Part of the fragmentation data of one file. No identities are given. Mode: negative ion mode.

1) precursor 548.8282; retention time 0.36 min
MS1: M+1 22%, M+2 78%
++++, >60%: 468.8432 | +, <5%: 466.8371

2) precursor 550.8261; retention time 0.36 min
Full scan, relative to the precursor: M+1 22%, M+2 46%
++++, >60%: 470.8415 | ++, 5-25%: 468.8493

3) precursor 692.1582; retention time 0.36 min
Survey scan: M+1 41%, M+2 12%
++++, >60%: 470.8415

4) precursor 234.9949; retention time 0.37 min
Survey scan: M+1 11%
++++, >60%: 155.0260 | ++, 5-25%: 79.9565

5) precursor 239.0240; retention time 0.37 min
++++, >60%: 159.0542 | +++, 25-60%: 223.0242 | ++, 5-25%: 74.9927; 79.9597; 91.0231; 141.0443; 155.0268; 157.0631; 207.0358 | +, <5%: 43.0166; 81.9524; 96.9585; 126.9028; 131.0586; 143.1029; 144.0577; 149.0112; 160.0412; 178.0578; 179.0681; 194.0502; 209.0689

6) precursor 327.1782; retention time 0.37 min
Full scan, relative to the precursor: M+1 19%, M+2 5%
++++, >60%: 199.0068; 247.0381 | +++, 25-60%: 79.9572 | ++, 5-25%: 59.0136; 61.9898; 80.9707; 81.9511; 93.0345; 96.9571; 165.0920; 183.1359; 185.0101; 185.1516; 185.9958; 200.0191; 213.0233; 214.0274; 219.1689; 243.0345; 245.0630; 247.2082; 291.1658

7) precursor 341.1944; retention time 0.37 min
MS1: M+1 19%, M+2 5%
++++, >60%: 199.0028; 261.0540; 327.1595 | ++, 5-25%: 79.9584; 148.0350; 200.0112; 261.2220

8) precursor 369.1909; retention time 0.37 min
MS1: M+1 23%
++++, >60%: 341.1747 | +++, 25-60%: 199.0088 | ++, 5-25%: 79.9572; 200.0072; 213.0294; 289.0929; 289.2148; 313.1074; 327.1315 | +, <5%: 59.0136; 80.9631; 96.9654; 186.0035; 214.0295; 241.0581; 243.0280; 257.0483; 325.1064; 333.2370

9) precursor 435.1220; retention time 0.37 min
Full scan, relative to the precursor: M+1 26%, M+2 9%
++++, >60%: 369.1765 | +++, 25-60%: 355.0442 | ++, 5-25%: 79.9610; 96.9612; 265.1501; 327.1239; 353.0848; 371.1367

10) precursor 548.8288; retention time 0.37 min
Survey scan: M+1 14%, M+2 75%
++++, >60%: 468.8402 | +, <5%: 466.8371

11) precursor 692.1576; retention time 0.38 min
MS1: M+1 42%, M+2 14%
++++, >60%: 472.8287 | +++, 25-60%: 552.7809; 648.1302; 689.9780

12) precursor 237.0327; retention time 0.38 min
++++, >60%: 157.0649 | ++, 5-25%: 79.9559; 96.9598; 107.0102; 121.0295; 149.0215; 155.0268 | +, <5%: 67.0158; 77.0388; 79.0200; 80.9644; 93.0332; 105.0322; 126.9028; 137.0278; 148.0128; 151.0371; 165.0920; 187.9790; 209.0953; 230.9999

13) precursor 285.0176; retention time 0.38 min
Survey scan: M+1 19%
++++, >60%: 257.0055 | +++, 25-60%: 213.0212 | ++, 5-25%: 59.0136; 201.0201; 225.1594 | +, <5%: 61.9854; 79.9584; 80.9631; 83.0514; 96.9626; 157.0314; 171.0842; 173.0307; 185.0235; 205.0529; 229.0008; 238.9572

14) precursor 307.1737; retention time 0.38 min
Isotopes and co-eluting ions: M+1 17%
++++, >60%: 96.9585; 227.1057 | +++, 25-60%: 79.9559 | ++, 5-25%: 80.9656 | +, <5%: 133.0660; 209.1014; 211.0792; 212.0849; 257.0167

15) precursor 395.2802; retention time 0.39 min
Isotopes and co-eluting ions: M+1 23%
++++, >60%: 267.1401; 310.1726; 337.2019; 371.1827 | +++, 25-60%: 96.9626; 265.1478; 294.1830; 311.1658; 315.0699 | ++, 5-25%: 59.0179; 61.9865; 79.9597; 117.9297; 149.0301; 153.0559; 167.0061; 199.0147; 200.0171; 227.1925; 309.1760; 315.9735; 320.9843

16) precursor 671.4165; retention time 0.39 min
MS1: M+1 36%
++++, >60%: 293.1811; 669.3013

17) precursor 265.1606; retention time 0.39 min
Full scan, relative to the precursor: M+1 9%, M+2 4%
++++, >60%: 96.9598

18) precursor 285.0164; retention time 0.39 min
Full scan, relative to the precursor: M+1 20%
++++, >60%: 96.9598; 265.1478 | +++, 25-60%: 257.0055 | ++, 5-25%: 59.0147; 213.0151 | +, <5%: 61.9887; 79.9597; 201.0141

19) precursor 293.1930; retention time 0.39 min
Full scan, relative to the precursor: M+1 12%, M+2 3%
++++, >60%: 96.9598

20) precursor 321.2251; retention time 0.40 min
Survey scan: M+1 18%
++++, >60%: 96.9585; 293.1739 | +, <5%: 79.9559; 241.1236; 265.1455

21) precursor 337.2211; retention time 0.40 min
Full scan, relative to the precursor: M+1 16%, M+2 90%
++++, >60%: 96.9585 | ++, 5-25%: 79.9584; 122.9744; 321.2059

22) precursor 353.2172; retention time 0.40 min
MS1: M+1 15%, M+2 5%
++++, >60%: 96.9598 | ++, 5-25%: 79.9559; 122.9728; 337.2019

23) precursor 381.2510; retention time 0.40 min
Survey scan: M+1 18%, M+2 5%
++++, >60%: 353.2010 | +++, 25-60%: 96.9598 | ++, 5-25%: 126.9028 | +, <5%: 79.9559

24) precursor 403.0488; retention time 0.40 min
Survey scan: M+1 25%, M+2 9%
++++, >60%: 381.2322 | +++, 25-60%: 269.0061; 295.9935; 386.0187 | ++, 5-25%: 213.0151; 229.0114; 241.0123; 255.9994; 257.0077; 258.0135; 270.0050; 297.0001; 314.0082 | +, <5%: 96.9598; 242.0191; 271.0220; 283.9927; 284.9977; 323.0572; 325.9989; 356.0140; 359.0299

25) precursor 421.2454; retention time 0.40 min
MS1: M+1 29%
++++, >60%: 80.9631 | +++, 25-60%: 293.1739 | ++, 5-25%: 79.9547; 96.9626; 227.1269; 266.1533; 269.0084; 309.1710; 325.1798; 337.2045; 339.1971; 341.0891; 353.1904; 386.0325 | +, <5%: 126.9012; 229.0114; 257.0145; 261.0517; 265.1455; 296.0080; 323.0446; 325.9938

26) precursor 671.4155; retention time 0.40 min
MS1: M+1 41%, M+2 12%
++++, >60%: 96.9612; 241.0035; 265.1409; 309.1735; 339.1919; 382.9023; 528.9149; 669.2686

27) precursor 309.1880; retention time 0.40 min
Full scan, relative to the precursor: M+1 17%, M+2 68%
++++, >60%: 96.9592 | ++, 5-25%: 79.9578 | +, <5%: 122.9752

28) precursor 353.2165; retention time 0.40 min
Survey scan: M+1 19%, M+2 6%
++++, >60%: 96.9598 | ++, 5-25%: 79.9559; 122.9760; 126.9044; 309.1710

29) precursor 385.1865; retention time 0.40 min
++++, >60%: 367.2350 | +++, 25-60%: 325.1773 | ++, 5-25%: 59.0114; 61.9887; 79.9622; 80.9694; 96.9571; 126.9044; 141.0393; 159.0489; 163.0005; 165.0234; 190.9928; 199.0127; 265.1524; 290.0016; 305.0632; 305.2006; 309.1710; 311.1633; 341.1461; 355.1581

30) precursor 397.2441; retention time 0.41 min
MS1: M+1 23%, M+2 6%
++++, >60%: 96.9598

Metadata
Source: Haliotis discus hannai
Mass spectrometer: ABI Sciex 5600 TripleTOF
Run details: material: hepatopancreas; acclimation: 30 °C for 62 days; treatment: 31 °C acute heat for 3 hours; method: negative ion mode, HILIC; heat exposure: group H exposure to 31°C for 3hours; chromatography: HILIC; Acquity UPLC BEH Amide (100 x 2.1mm, 1.7µm)
Dataset: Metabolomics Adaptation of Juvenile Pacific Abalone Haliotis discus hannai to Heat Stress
